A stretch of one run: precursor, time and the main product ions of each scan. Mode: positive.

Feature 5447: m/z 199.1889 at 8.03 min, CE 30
mz 74.097 intens 0.02
mz 100.076 intens 0.01
mz 199.189 intens 1.00

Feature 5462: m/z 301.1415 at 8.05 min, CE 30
mz 106.065 intens 0.01
mz 212.822 intens 0.02
mz 212.848 intens 0.02
mz 301.143 intens 1.00

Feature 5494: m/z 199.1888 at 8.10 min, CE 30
mz 74.097 intens 0.02
mz 100.076 intens 0.01
mz 199.189 intens 1.00

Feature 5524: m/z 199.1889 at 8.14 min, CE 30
mz 74.097 intens 0.02
mz 199.189 intens 1.00

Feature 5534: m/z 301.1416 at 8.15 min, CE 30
mz 218.001 intens 0.01
mz 301.142 intens 1.00

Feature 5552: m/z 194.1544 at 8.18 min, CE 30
mz 98.060 intens 0.01
mz 104.071 intens 0.03
mz 129.073 intens 0.02
mz 135.044 intens 0.03
mz 194.154 intens 1.00

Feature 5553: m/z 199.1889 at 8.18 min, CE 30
mz 74.097 intens 0.01
mz 80.948 intens 0.01
mz 100.076 intens 0.01
mz 199.189 intens 1.00

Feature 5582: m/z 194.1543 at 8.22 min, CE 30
mz 98.060 intens 0.01
mz 104.071 intens 0.04
mz 129.073 intens 0.02
mz 135.044 intens 0.03
mz 194.154 intens 1.00

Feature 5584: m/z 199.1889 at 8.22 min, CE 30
mz 74.097 intens 0.01
mz 199.189 intens 1.00

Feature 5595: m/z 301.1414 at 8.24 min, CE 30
mz 106.065 intens 0.01
mz 107.069 intens 0.01
mz 219.215 intens 0.01
mz 283.138 intens 0.01
mz 301.143 intens 1.00

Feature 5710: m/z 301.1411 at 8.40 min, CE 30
mz 106.065 intens 0.01
mz 301.143 intens 1.00

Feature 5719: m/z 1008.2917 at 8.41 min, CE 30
mz 155.931 intens 0.57
mz 184.185 intens 0.55
mz 304.223 intens 1.00
mz 449.011 intens 0.76
mz 654.854 intens 0.58
mz 909.981 intens 0.58

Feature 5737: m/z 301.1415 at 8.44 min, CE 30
mz 301.060 intens 0.02
mz 301.077 intens 0.01
mz 301.142 intens 1.00

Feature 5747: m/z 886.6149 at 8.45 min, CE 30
mz 98.508 intens 0.04
mz 98.516 intens 0.01
mz 221.641 intens 0.01
mz 886.615 intens 1.00

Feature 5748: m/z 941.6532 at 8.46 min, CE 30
mz 532.248 intens 0.05
mz 533.255 intens 0.04
mz 591.260 intens 0.18
mz 592.268 intens 0.19
mz 603.333 intens 0.22
mz 605.276 intens 0.05
mz 662.347 intens 0.13
mz 663.355 intens 0.64
mz 941.652 intens 1.00

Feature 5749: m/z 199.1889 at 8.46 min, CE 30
mz 74.096 intens 0.02
mz 100.076 intens 0.01
mz 199.189 intens 1.00

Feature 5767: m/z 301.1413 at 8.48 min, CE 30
mz 301.142 intens 1.00

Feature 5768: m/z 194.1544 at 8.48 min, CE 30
mz 98.060 intens 0.02
mz 104.071 intens 0.02
mz 129.073 intens 0.01
mz 135.044 intens 0.03
mz 194.154 intens 1.00

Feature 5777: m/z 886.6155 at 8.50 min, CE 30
mz 409.170 intens 0.01
mz 886.614 intens 1.00

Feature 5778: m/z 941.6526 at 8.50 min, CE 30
mz 532.247 intens 0.02
mz 533.254 intens 0.02
mz 591.260 intens 0.07
mz 592.269 intens 0.09
mz 603.333 intens 0.15
mz 605.277 intens 0.04
mz 662.347 intens 0.10
mz 663.355 intens 0.39
mz 941.652 intens 1.00

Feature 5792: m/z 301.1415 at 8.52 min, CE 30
mz 217.978 intens 0.01
mz 301.142 intens 1.00

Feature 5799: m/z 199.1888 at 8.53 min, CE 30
mz 74.097 intens 0.01
mz 80.948 intens 0.01
mz 199.189 intens 1.00

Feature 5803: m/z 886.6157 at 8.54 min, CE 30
mz 98.508 intens 0.04
mz 98.517 intens 0.01
mz 184.074 intens 0.01
mz 214.243 intens 0.01
mz 221.642 intens 0.01
mz 886.615 intens 1.00

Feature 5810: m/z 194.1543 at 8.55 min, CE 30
mz 98.060 intens 0.01
mz 104.071 intens 0.03
mz 129.073 intens 0.01
mz 135.044 intens 0.03
mz 194.154 intens 1.00

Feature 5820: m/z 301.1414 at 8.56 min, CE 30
mz 106.065 intens 0.01
mz 301.142 intens 1.00

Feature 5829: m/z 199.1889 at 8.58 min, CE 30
mz 74.096 intens 0.02
mz 100.076 intens 0.01
mz 199.189 intens 1.00

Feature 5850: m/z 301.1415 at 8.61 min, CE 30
mz 106.065 intens 0.01
mz 301.142 intens 1.00

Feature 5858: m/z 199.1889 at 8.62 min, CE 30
mz 74.096 intens 0.02
mz 80.948 intens 0.01
mz 83.086 intens 0.01
mz 100.076 intens 0.01
mz 199.189 intens 1.00

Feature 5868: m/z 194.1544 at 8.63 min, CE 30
mz 98.060 intens 0.01
mz 104.071 intens 0.03
mz 129.073 intens 0.01
mz 135.044 intens 0.03
mz 194.154 intens 1.00

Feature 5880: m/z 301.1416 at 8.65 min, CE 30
mz 301.142 intens 1.00

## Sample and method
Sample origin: Arabidopsis thaliana
Mass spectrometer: Thermo Q Exactive HF hybrid Orbitrap
Material: plant tissue
Method: lipidomics, CSH C18, positive mode
Dataset: Arabidopsis Nit1 knockout metabolomics
Repository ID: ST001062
